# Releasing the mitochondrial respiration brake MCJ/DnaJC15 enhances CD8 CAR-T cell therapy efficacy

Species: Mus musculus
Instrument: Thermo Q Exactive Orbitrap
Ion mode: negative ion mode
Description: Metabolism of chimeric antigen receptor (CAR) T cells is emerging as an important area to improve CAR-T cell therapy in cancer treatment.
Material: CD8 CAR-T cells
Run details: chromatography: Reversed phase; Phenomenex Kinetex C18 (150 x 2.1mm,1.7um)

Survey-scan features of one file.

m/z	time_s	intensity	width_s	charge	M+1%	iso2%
355.140	107	6.3e4	5	-	-	-
383.171	107	6.3e4	4	-	-	-
385.150	107	5.2e4	3	-	-	-
183.103	107	5.1e5	3	1	12	-
295.122	107	2.4e5	2	-	-	-
483.169	107	2.3e5	2	-	-	-
385.172	107	1.1e5	1	-	-	-
475.219	107	9.0e4	5	-	-	-
236.078	107	7.5e4	2	-	-	-
258.036	107	7.4e4	1	-	-	-
457.208	107	6.6e4	4	-	-	-
337.166	107	6.6e4	2	-	-	-
307.119	107	6.3e4	2	-	-	-
244.985	107	6.2e4	1	-	-	-
323.114	107	6.1e4	2	-	-	-
191.071	107	5.1e4	3	-	-	-
277.108	107	5.1e4	1	-	-	-
573.176	107	5.1e4	1	-	-	-
297.171	107	4.2e5	2	1	20	-
255.124	107	3.0e5	8	-	-	-
135.045	107	2.8e5	2	-	-	-
341.161	107	2.8e5	3	1	14	-
236.096	107	1.2e5	2	-	-	-
207.078	107	1.2e5	2	-	-	-
199.090	107	1.0e5	2	-	-	-
262.976	107	8.7e4	2	-	-	-
413.182	107	8.0e4	4	-	-	-
125.097	107	7.9e4	2	-	-	-
177.092	107	6.9e4	2	-	-	-
210.041	107	6.6e4	2	-	-	-
276.153	107	5.0e4	3	-	-	-
390.185	107	4.8e4	4	-	-	-
231.124	108	3.5e5	2	-	-	-
234.064	108	2.9e5	2	2	22	-
514.285	108	2.4e5	2	1	43	-
273.171	108	1.9e5	3	-	-	-
298.130	108	1.1e5	2	-	-	-
503.214	108	8.7e4	2	-	-	-
193.090	108	7.3e4	3	-	-	-
335.135	108	5.7e4	2	-	-	-
277.156	108	5.5e4	1	-	-	-
141.056	108	4.8e4	4	-	-	-
201.077	108	4.8e5	5	-	-	-
213.113	108	4.2e5	4	1	17	-
217.108	108	3.6e5	5	-	-	-
129.129	108	3.1e5	2	-	-	-
269.140	108	2.9e5	4	-	-	-
205.087	108	2.6e5	2	-	-	-
483.152	108	1.8e5	2	-	-	-
127.113	108	1.8e5	2	-	-	-
464.302	108	1.6e5	2	1	34	-
247.072	108	1.5e5	2	-	-	-
263.114	108	1.3e5	3	-	-	-
203.129	108	1.1e5	4	-	-	-
217.010	108	8.5e4	2	-	-	-
297.147	108	7.5e4	2	-	-	-
272.158	108	7.2e4	2	-	-	-
147.959	108	7.2e4	64	-	-	-
205.144	108	6.9e4	2	-	-	-
351.127	108	6.3e4	1	-	-	-
247.155	108	5.6e4	1	-	-	-
411.203	108	5.2e4	4	-	-	-
287.150	108	4.8e5	3	1	17	-
197.020	108	3.7e5	2	-	-	-
519.149	108	2.4e5	2	-	-	-
268.983	108	1.9e5	2	-	-	-
161.036	108	1.7e5	2	-	-	-
84.991	108	1.5e5	5	-	-	-
99.009	108	1.3e5	3	-	-	-
235.137	108	1.3e5	2	-	-	-
231.160	108	1.1e5	4	-	-	-
517.229	108	9.3e4	4	-	-	-
501.234	108	8.5e4	5	-	-	-
306.120	108	8.4e4	2	-	-	-
214.109	108	8.3e4	2	-	-	-
263.150	108	8.1e4	2	-	-	-
385.223	108	8.0e4	5	-	-	-
179.071	108	7.5e4	6	-	-	-
471.224	108	7.3e4	3	-	-	-
217.072	108	6.1e4	5	-	-	-
177.056	108	6.1e4	4	-	-	-
239.092	108	6.0e4	1	-	-	-
427.197	108	5.8e4	4	-	-	-
214.145	108	2.3e5	2	-	-	-
101.061	108	1.6e5	9	-	-	-
245.103	108	1.5e5	8	-	-	-
312.973	108	1.2e5	2	-	-	-
511.183	108	1.0e5	2	-	-	-
369.192	108	9.7e4	7	-	-	-
489.234	108	8.6e4	5	-	-	-
351.145	108	8.5e4	2	-	-	-
408.151	108	8.4e4	3	-	-	-
485.239	108	6.1e4	3	-	-	-
256.086	108	6.0e4	2	-	-	-
332.180	108	5.5e4	3	-	-	-
161.064	108	5.4e4	2	-	-	-
167.108	109	3.0e5	2	-	-	-
262.096	109	1.5e5	2	-	-	-
181.087	109	1.5e5	12	-	-	-
503.250	109	1.4e5	16	-	-	-
231.087	109	1.3e5	5	-	-	-
323.090	109	7.9e4	2	-	-	-
383.207	109	6.5e4	5	-	-	-
293.179	109	6.5e4	2	-	-	-
381.132	109	6.4e4	4	-	-	-
244.164	109	6.0e4	3	-	-	-
427.234	109	5.8e4	3	-	-	-
360.211	109	5.5e4	2	-	-	-
242.140	109	5.1e4	2	-	-	-
499.255	109	5.0e4	2	-	-	-
249.153	109	5.5e5	2	-	-	-
295.155	109	4.8e5	2	-	-	-
165.056	109	4.7e5	2	-	-	-
362.970	109	3.3e5	2	-	-	-
285.171	109	3.2e5	4	-	-	-
318.980	109	2.8e5	2	-	-	-
279.127	109	2.2e5	2	-	-	-
531.245	109	1.2e5	3	-	-	-
213.077	109	1.2e5	5	-	-	-
261.171	109	1.2e5	5	-	-	-
247.082	109	1.1e5	4	-	-	-
413.202	109	9.8e4	3	-	-	-
429.250	109	8.8e4	4	-	-	-
318.135	109	8.7e4	1	-	-	-
413.218	109	8.2e4	5	-	-	-
350.109	109	8.0e4	2	-	-	-
307.123	109	8.0e4	1	-	-	-
441.213	109	7.5e4	2	-	-	-
329.191	109	7.1e4	2	-	-	-
397.187	109	6.9e4	4	-	-	-
451.183	109	6.6e4	1	-	-	-
313.148	109	6.5e4	2	-	-	-
515.250	109	6.5e4	3	-	-	-
291.164	109	6.5e4	2	-	-	-
339.145	109	6.2e4	6	-	-	-
168.067	109	6.2e4	4	-	-	-
381.192	109	5.6e4	2	-	-	-
293.139	109	3.0e5	2	-	-	-
200.979	109	1.6e5	3	-	-	-
157.069	109	1.2e5	4	-	-	-
93.001	109	1.1e5	4	-	-	-
314.169	109	9.6e4	3	-	-	-
457.244	109	8.7e4	4	-	-	-
300.044	109	8.2e4	4	-	-	-
321.111	109	7.0e4	3	-	-	-
487.219	109	5.7e4	5	-	-	-
559.276	109	4.9e4	2	-	-	-
168.103	110	2.5e5	2	-	-	-
82.954	110	8.1e4	4	-	-	-
287.087	110	7.9e4	5	-	-	-
283.111	110	7.7e4	1	-	-	-
265.144	110	7.1e4	4	-	-	-
561.292	110	5.9e4	2	-	-	-
301.166	110	5.2e5	4	-	-	-
299.044	110	5.0e5	6	-	-	-
175.080	110	2.5e5	4	-	-	-
209.082	110	1.8e5	5	-	-	-
283.068	110	1.5e5	2	-	-	-
387.239	110	7.0e4	3	-	-	-
301.041	110	6.7e4	3	-	-	-
155.144	110	5.6e4	2	-	-	-
250.976	110	5.2e4	2	-	-	-
329.161	110	5.3e5	8	1	18	-
149.061	110	4.9e5	3	-	-	-
412.966	110	3.5e5	2	-	-	-
287.080	110	2.9e5	6	-	-	-
447.134	110	2.5e5	2	-	-	-
101.024	110	2.4e5	32	-	-	-
269.122	110	2.3e5	2	-	-	-
261.098	110	1.6e5	9	-	-	-
327.164	110	1.5e5	3	-	-	-
183.066	110	1.0e5	10	-	-	-
307.095	110	9.3e4	3	-	-	-
162.020	110	8.9e4	5	-	-	-
100.934	110	8.5e4	5	-	-	-
225.150	110	8.2e4	6	-	-	-
379.153	110	7.0e4	1	-	-	-
307.195	110	6.1e4	2	-	-	-
129.019	110	6.1e4	6	-	-	-
143.035	110	5.0e4	1	-	-	-
300.098	110	2.8e5	6	-	-	-
302.073	110	2.7e5	4	-	-	-
368.977	110	2.3e5	2	-	-	-
321.171	110	1.8e5	3	-	-	-
380.156	110	1.5e5	3	-	-	-
339.003	110	1.3e5	5	-	-	-
276.054	110	1.2e5	4	-	-	-
392.156	110	1.1e5	3	-	-	-
339.181	110	8.9e4	5	-	-	-
237.117	110	8.3e4	2	-	-	-
242.148	110	8.1e4	3	-	-	-
411.188	110	8.0e4	3	-	-	-
394.976	110	8.0e4	2	-	-	-
587.271	110	7.6e4	3	-	-	-
325.148	110	7.6e4	2	-	-	-
279.101	110	7.5e4	4	-	-	-
131.035	110	6.6e4	6	-	-	-
399.239	110	6.5e4	3	-	-	-
225.113	111	6.0e5	4	-	-	-
228.161	111	4.5e5	2	-	-	-
286.083	111	3.9e5	6	-	-	-
482.295	111	2.1e5	2	-	-	-
275.114	111	1.9e5	9	-	-	-
258.106	111	1.6e5	4	-	-	-
545.261	111	1.4e5	3	-	-	-
245.176	111	1.1e5	4	-	-	-
319.155	111	1.1e5	3	-	-	-
617.318	111	1.0e5	2	-	-	-
339.163	111	9.5e4	3	-	-	-
260.122	111	7.3e4	2	-	-	-
119.035	111	6.9e4	10	-	-	-
321.081	111	6.8e4	2	-	-	-
141.056	111	5.6e4	2	-	-	-
287.114	111	2.9e5	6	-	-	-
319.176	111	2.4e5	8	-	-	-
347.135	111	1.4e5	4	-	-	-
533.224	111	1.3e5	1	-	-	-
313.202	111	1.3e5	5	-	-	-
559.312	111	8.7e4	2	-	-	-
157.051	111	8.4e4	9	-	-	-
150.056	111	6.3e4	6	-	-	-
102.957	111	5.9e4	2	-	-	-
394.172	111	5.6e4	3	-	-	-
387.202	111	3.4e5	14	-	-	-
267.073	111	1.4e5	8	-	-	-
450.198	111	1.3e5	2	-	-	-
114.934	111	1.2e5	10	-	-	-
113.024	111	1.2e5	11	-	-	-
320.190	111	1.0e5	2	-	-	-
357.228	111	9.0e4	7	-	-	-
276.058	111	8.3e4	4	-	-	-
293.080	111	8.0e4	3	-	-	-
307.065	111	7.0e4	4	-	-	-
353.179	111	6.4e4	2	-	-	-
89.024	111	3.2e5	21	-	-	-
255.160	111	3.1e5	4	-	-	-
283.137	111	3.1e5	3	-	-	-
377.182	111	3.0e5	5	1	25	-
295.137	111	2.6e5	3	-	-	-
291.145	111	2.4e5	6	-	-	-
315.218	111	1.8e5	2	-	-	-
146.966	111	1.6e5	14	-	-	-
341.179	111	1.4e5	4	-	-	-
423.179	111	1.2e5	2	-	-	-
219.087	111	1.1e5	9	-	-	-
369.228	111	1.1e5	2	-	-	-
494.224	111	9.6e4	1	-	-	-
295.095	111	9.0e4	5	-	-	-
165.092	111	8.7e4	3	-	-	-
453.210	111	8.0e4	1	-	-	-
269.212	111	7.4e4	9	-	-	-
447.187	111	7.2e4	5	-	-	-
379.117	111	5.0e4	1	-	-	-
277.051	112	4.7e5	5	-	-	-
363.166	112	3.7e5	5	-	-	-
389.218	112	2.7e5	4	-	-	-
353.137	112	2.2e5	3	-	-	-
293.124	112	1.9e5	3	-	-	-
347.244	112	1.4e5	2	-	-	-
462.963	112	1.1e5	2	-	-	-
379.161	112	8.7e4	3	-	-	-
393.177	112	8.6e4	2	-	-	-
454.193	112	8.6e4	4	-	-	-
615.302	112	8.4e4	2	-	-	-
369.132	112	7.4e4	3	-	-	-
459.260	112	6.9e4	5	-	-	-
409.164	112	6.8e4	2	-	-	-
468.209	112	5.9e4	2	-	-	-
345.155	112	4.4e5	12	1	22	-
275.150	112	3.1e5	8	-	-	-
195.103	112	2.8e5	5	-	-	-
97.066	112	2.3e5	6	-	-	-
301.096	112	2.2e5	8	-	-	-
137.061	112	2.0e5	5	-	-	-
345.050	112	1.6e5	6	-	-	-
403.161	112	1.1e5	4	-	-	-
223.098	112	1.1e5	4	-	-	-
278.088	112	8.0e4	2	-	-	-
493.229	112	7.2e4	2	-	-	-
139.040	112	5.5e4	2	-	-	-
391.197	112	5.3e5	5	-	-	-
267.124	112	2.6e5	4	-	-	-
111.045	112	2.3e5	6	-	-	-
197.118	112	2.2e5	7	-	-	-
517.267	112	1.6e5	4	-	-	-
87.045	112	1.2e5	11	-	-	-
427.174	112	8.8e4	1	-	-	-
355.195	112	8.7e4	2	-	-	-
381.177	112	7.9e4	2	-	-	-
274.138	112	5.3e4	2	-	-	-
473.239	113	3.6e5	2	1	27	-
300.103	113	2.9e5	7	1	22	-
343.140	113	2.7e5	8	-	-	-
267.160	113	1.9e5	3	-	-	-
559.276	113	1.7e5	3	-	-	-
307.159	113	1.6e5	2	-	-	-
177.092	113	1.6e5	4	-	-	-
118.030	113	1.6e5	3	-	-	-
226.117	113	8.7e4	5	-	-	-
125.061	113	6.7e4	2	-	-	-
121.030	113	5.2e5	5	-	-	-
317.197	113	3.1e5	4	1	27	-
307.140	113	2.8e5	3	-	-	-
163.076	113	2.0e5	4	-	-	-
531.303	113	1.9e5	2	-	-	-
537.238	113	1.7e5	2	-	-	-
197.082	113	1.6e5	11	-	-	-
359.065	113	1.5e5	9	-	-	-
73.030	113	1.4e5	10	-	-	-
365.140	113	1.4e5	3	-	-	-
323.107	113	1.4e5	2	-	-	-
227.165	113	1.1e5	5	-	-	-
96.959	113	1.1e5	3	-	-	-
563.308	113	1.1e5	2	-	-	-
349.130	113	9.9e4	1	-	-	-
443.194	113	8.0e4	1	-	-	-
325.129	113	7.8e4	2	-	-	-
636.352	113	6.8e4	2	-	-	-
479.250	113	6.7e4	2	-	-	-
331.213	113	6.4e4	2	-	-	-
491.286	113	6.2e4	2	-	-	-
266.148	113	4.8e5	3	-	-	-
375.202	113	4.1e5	11	-	-	-
407.192	113	2.9e5	4	-	-	-
553.285	113	2.6e5	1	-	-	-
350.125	113	2.4e5	2	-	-	-
347.151	113	2.3e5	2	-	-	-
333.192	113	2.1e5	8	-	-	-
139.076	113	1.9e5	5	-	-	-
162.020	113	1.5e5	3	-	-	-
79.957	113	1.5e5	2	-	-	-
335.171	113	1.3e5	7	-	-	-
673.420	113	1.2e5	1	-	-	-
447.260	113	1.2e5	8	-	-	-
241.181	113	1.1e5	5	-	-	-
439.176	113	1.1e5	6	-	-	-
449.203	113	1.1e5	5	-	-	-
207.103	113	9.9e4	7	-	-	-
503.286	113	9.8e4	4	-	-	-
332.180	113	8.8e4	3	-	-	-
156.075	113	8.2e4	4	-	-	-
401.123	113	7.9e4	1	-	-	-
118.927	113	7.2e4	6	-	-	-
135.045	113	4.0e5	3	-	-	-
285.207	113	3.3e5	2	-	-	-
165.019	113	2.5e5	22	-	-	-
387.166	113	2.2e5	9	-	-	-
449.239	113	2.1e5	9	-	-	-
437.239	113	1.8e5	8	-	-	-
465.234	113	1.6e5	8	-	-	-
247.155	113	1.4e5	4	-	-	-
389.145	113	9.7e4	6	-	-	-
263.150	113	9.6e4	2	-	-	-
359.171	114	5.3e5	13	-	-	-
283.104	114	4.1e5	11	-	-	-
313.129	114	3.9e5	4	-	-	-
285.134	114	3.5e5	10	-	-	-
309.153	114	3.2e5	3	-	-	-
349.187	114	2.4e5	8	-	-	-
365.182	114	1.8e5	4	-	-	-
151.076	114	1.7e5	4	-	-	-
295.119	114	1.6e5	6	-	-	-
377.218	114	1.5e5	13	-	-	-
153.056	114	1.4e5	6	-	-	-
365.073	114	1.3e5	2	-	-	-
453.234	114	1.3e5	4	-	-	-
195.066	114	1.1e5	7	-	-	-
461.203	114	1.1e5	2	-	-	-
391.161	114	1.1e5	7	-	-	-
415.161	114	8.2e4	2	-	-	-
375.166	114	4.0e5	10	-	-	-
323.169	114	3.5e5	3	-	-	-
389.182	114	3.4e5	15	-	-	-
289.166	114	2.9e5	8	-	-	-
299.113	114	2.7e5	4	-	-	-
395.192	114	2.1e5	4	-	-	-
263.129	114	1.8e5	2	-	-	-
167.071	114	1.8e5	11	-	-	-
321.192	114	1.4e5	4	-	-	-
85.029	114	1.4e5	33	-	-	-
649.330	114	1.3e5	2	-	-	-
95.050	114	1.3e5	6	-	-	-
393.213	114	1.0e5	7	-	-	-
407.229	114	8.9e4	5	-	-	-
379.197	114	4.1e5	6	-	-	-
379.156	114	3.8e5	3	-	-	-
253.108	114	3.7e5	5	-	-	-
429.213	114	2.7e5	10	-	-	-
551.254	114	2.1e5	2	-	-	-
421.208	114	1.9e5	10	-	-	-
303.109	114	1.7e5	8	-	-	-
225.077	114	1.6e5	5	-	-	-
97.030	114	1.2e5	8	-	-	-
507.281	114	1.1e5	2	-	-	-
155.002	114	1.1e5	12	-	-	-
531.283	114	8.5e4	2	-	-	-
315.145	114	6.1e5	6	1	21	-
115.040	114	2.4e5	18	-	-	-
239.129	114	2.3e5	9	-	-	-
599.306	114	1.7e5	1	-	-	-
